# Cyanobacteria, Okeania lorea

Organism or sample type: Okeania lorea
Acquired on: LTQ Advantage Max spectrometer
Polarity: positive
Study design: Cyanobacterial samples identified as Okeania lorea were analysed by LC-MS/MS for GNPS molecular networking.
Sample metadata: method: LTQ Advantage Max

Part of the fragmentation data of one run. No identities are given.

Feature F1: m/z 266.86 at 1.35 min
152.1154 = 55
208.9249 = 119
234.1607 = 46
243.0414 = 135
243.7791 = 1000
246.1419 = 87
247.1039 = 64
248.1198 = 142
249.0074 = 58
261.2775 = 45
263.8412 = 43

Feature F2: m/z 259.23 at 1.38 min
111.9120 = 1000
189.0816 = 79
200.0414 = 109
235.7763 = 296
241.2144 = 81

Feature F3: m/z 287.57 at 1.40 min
144.1763 = 89
166.9723 = 68
197.2515 = 75
218.9977 = 76
227.0328 = 65
228.1075 = 66
258.7269 = 351
259.9585 = 108
263.8149 = 1000
269.0703 = 221
273.0320 = 66
276.1666 = 91
276.9312 = 80
281.7898 = 112

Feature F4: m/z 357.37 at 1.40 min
223.1700 = 42
224.1334 = 57
225.1612 = 83
239.1098 = 52
242.1971 = 43
254.1007 = 1000
268.1694 = 46
286.2157 = 114
298.0628 = 111
328.9640 = 46
339.0960 = 170

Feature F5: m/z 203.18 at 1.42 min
98.9505 = 128
114.0006 = 48
128.9804 = 282
143.9583 = 1000
170.8789 = 46
174.2214 = 69
174.8346 = 828
184.8340 = 593
191.9601 = 83

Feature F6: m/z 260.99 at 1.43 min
111.9636 = 653
112.9927 = 529
116.9238 = 102
172.0919 = 82
174.9258 = 287
189.0431 = 42
190.2246 = 64
201.1156 = 161
202.9550 = 1000
214.1701 = 101
220.0421 = 65
232.7707 = 699
243.1950 = 357

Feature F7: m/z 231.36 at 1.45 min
83.9640 = 503
84.9238 = 175
125.8730 = 691
130.0131 = 1000
153.9190 = 251
171.8965 = 976
175.0418 = 228
185.0622 = 129
189.1259 = 311
207.0331 = 152
207.8980 = 724
213.1267 = 509
220.0712 = 237
221.8249 = 329

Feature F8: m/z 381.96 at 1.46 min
330.8806 = 257
337.1292 = 230
339.7864 = 296
342.0959 = 430
343.7623 = 1000
345.1968 = 405
345.9996 = 441
353.7791 = 253
356.1935 = 221
358.1322 = 346
360.2082 = 243
361.2871 = 248
363.3314 = 563
378.2729 = 233

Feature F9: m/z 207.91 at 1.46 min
116.9152 = 88
149.1587 = 66
159.1433 = 86
165.8637 = 42
171.1452 = 89
178.1102 = 49
184.9657 = 136
196.1684 = 45
197.8786 = 65
202.1250 = 102
202.7755 = 1000

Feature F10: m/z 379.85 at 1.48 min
222.1065 = 106
302.9139 = 83
336.1635 = 163
342.1460 = 108
343.1657 = 56
344.0923 = 239
347.1859 = 803
348.1549 = 113
350.7626 = 95
356.8358 = 110
359.7354 = 68
361.1167 = 1000
362.2399 = 112
376.4585 = 65

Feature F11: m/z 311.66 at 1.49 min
135.8263 = 424
212.7832 = 1000
213.9299 = 426
232.9014 = 517
266.2778 = 461
268.7779 = 714
273.0892 = 464
280.2237 = 741
292.8168 = 542
294.1962 = 770
295.2152 = 769
298.3178 = 559
299.9609 = 568
305.7125 = 727

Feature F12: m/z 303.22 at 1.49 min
96.9836 = 151
101.9701 = 356
129.9979 = 831
147.9682 = 1000
180.0791 = 187
198.1270 = 151
216.2337 = 484
226.0680 = 193
243.9247 = 613
257.2977 = 356
271.1207 = 204
284.9869 = 479
288.2704 = 205
297.7761 = 243

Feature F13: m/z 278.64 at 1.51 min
98.9278 = 170
117.0893 = 303
216.9021 = 441
218.1555 = 273
218.7949 = 674
220.0778 = 370
220.8879 = 293
246.2347 = 175
249.7442 = 185
250.9952 = 333
255.8515 = 1000
258.2441 = 221
259.9422 = 699
264.9665 = 177

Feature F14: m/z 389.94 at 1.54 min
246.0209 = 176
253.2606 = 193
328.7120 = 511
329.7346 = 204
332.1394 = 189
345.2506 = 162
353.8965 = 273
357.0900 = 975
358.1042 = 258
360.7133 = 673
361.7968 = 357
366.9198 = 277
371.0721 = 1000
372.1770 = 523

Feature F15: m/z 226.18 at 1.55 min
122.9739 = 717
167.0801 = 222
180.0736 = 118
182.1096 = 1000
184.0770 = 461
202.8867 = 114
208.1611 = 484

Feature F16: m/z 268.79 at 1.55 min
191.0120 = 249
208.8018 = 1000
210.9589 = 377
240.0177 = 202
241.8002 = 185
244.9164 = 420
246.0212 = 591
250.2002 = 537
251.0869 = 339
253.9599 = 286
254.7735 = 155
258.2218 = 225
258.8269 = 260
264.1658 = 228

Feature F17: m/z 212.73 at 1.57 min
112.0062 = 74
123.8968 = 132
153.0361 = 80
167.9784 = 61
174.8398 = 105
184.0438 = 222
184.8105 = 1000
194.1198 = 215
195.2350 = 167
200.1558 = 200
201.0875 = 370
202.0714 = 632
202.9130 = 731
208.2627 = 128

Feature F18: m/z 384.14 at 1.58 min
285.9474 = 106
314.2596 = 104
323.9379 = 119
345.9456 = 1000
347.7698 = 423
352.4135 = 191
355.1429 = 138
360.0941 = 121
360.7481 = 595
362.7549 = 86
366.2323 = 150
370.0692 = 114
371.7171 = 92
378.2122 = 122

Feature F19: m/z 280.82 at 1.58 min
135.8584 = 140
194.0126 = 1000
213.8838 = 201
219.0254 = 129
219.9933 = 155
220.8864 = 193
234.0856 = 507
235.2444 = 126
249.1070 = 195
257.2319 = 432
258.0142 = 538
262.3189 = 244
263.0967 = 152
272.0290 = 128

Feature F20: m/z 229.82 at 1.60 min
141.9687 = 497
143.1246 = 1000
178.8080 = 78
193.8765 = 123
197.0068 = 71
197.9412 = 83
199.1337 = 70
201.9269 = 116
206.8063 = 71
211.1363 = 90
212.1938 = 102
215.8430 = 135
218.8762 = 70
224.0640 = 76

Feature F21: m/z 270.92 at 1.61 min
124.0245 = 114
209.9710 = 130
210.8616 = 242
212.0296 = 156
212.9074 = 105
214.9096 = 744
227.1263 = 1000
228.9114 = 172
234.2142 = 105
238.1390 = 157
247.9270 = 229
252.0433 = 233
253.1913 = 163
256.9391 = 188

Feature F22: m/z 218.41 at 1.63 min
159.1998 = 67
174.9346 = 48
186.0379 = 301
201.0014 = 1000
212.7832 = 149

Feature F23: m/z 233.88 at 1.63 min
116.0241 = 309
144.0947 = 444
172.9766 = 749
174.0984 = 1000
174.9919 = 216
188.0303 = 228
190.2053 = 160
204.8505 = 648
210.9545 = 340
214.9259 = 836
216.0052 = 452
218.7563 = 395
222.2416 = 319
222.9503 = 367

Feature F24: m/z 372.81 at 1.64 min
314.1892 = 392
330.2946 = 407
336.2009 = 547
340.2444 = 891
341.0791 = 339
343.8531 = 536
344.8313 = 884
348.8224 = 1000
353.2785 = 534
354.1815 = 619
355.1599 = 455
356.8836 = 308
361.7464 = 531
362.9653 = 358

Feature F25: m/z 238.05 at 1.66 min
192.1790 = 104
223.7529 = 1000

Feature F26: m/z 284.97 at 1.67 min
167.1204 = 167
171.2168 = 208
173.1644 = 440
199.1176 = 221
214.9222 = 144
226.0568 = 188
253.1425 = 321
260.9594 = 504
261.8121 = 1000
266.0225 = 430
267.0150 = 585
271.7034 = 143
274.1331 = 638
274.7794 = 355

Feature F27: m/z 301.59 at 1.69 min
158.1213 = 85
167.1010 = 1000
230.7640 = 62
244.2750 = 96
244.9169 = 75
261.1227 = 75
269.2327 = 110
271.3006 = 99
273.8521 = 126
277.7856 = 160
279.0437 = 72
283.0111 = 403
284.1260 = 151
291.8584 = 132

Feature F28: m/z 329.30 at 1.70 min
96.8968 = 66
237.0261 = 231
248.8063 = 64
270.0803 = 75
288.7535 = 457
297.1187 = 90
299.0105 = 147
300.0303 = 218
300.7242 = 1000
305.9513 = 87
310.9554 = 341
314.8669 = 86
318.3179 = 332
319.2681 = 128

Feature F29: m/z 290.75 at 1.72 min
158.1002 = 170
230.0256 = 333
231.2359 = 1000
232.1157 = 160
258.1538 = 209
259.1662 = 382
262.8135 = 324
267.9380 = 271
272.0555 = 490
272.9722 = 392
275.0611 = 656
276.3123 = 261
277.0707 = 190
284.7100 = 175

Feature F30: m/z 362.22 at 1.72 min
249.2433 = 97
289.0574 = 161
298.1926 = 124
300.0209 = 101
302.2671 = 154
303.0337 = 240
312.1142 = 120
325.8027 = 188
330.2801 = 328
333.3453 = 512
334.2532 = 191
338.7946 = 538
344.1932 = 1000
347.6974 = 151
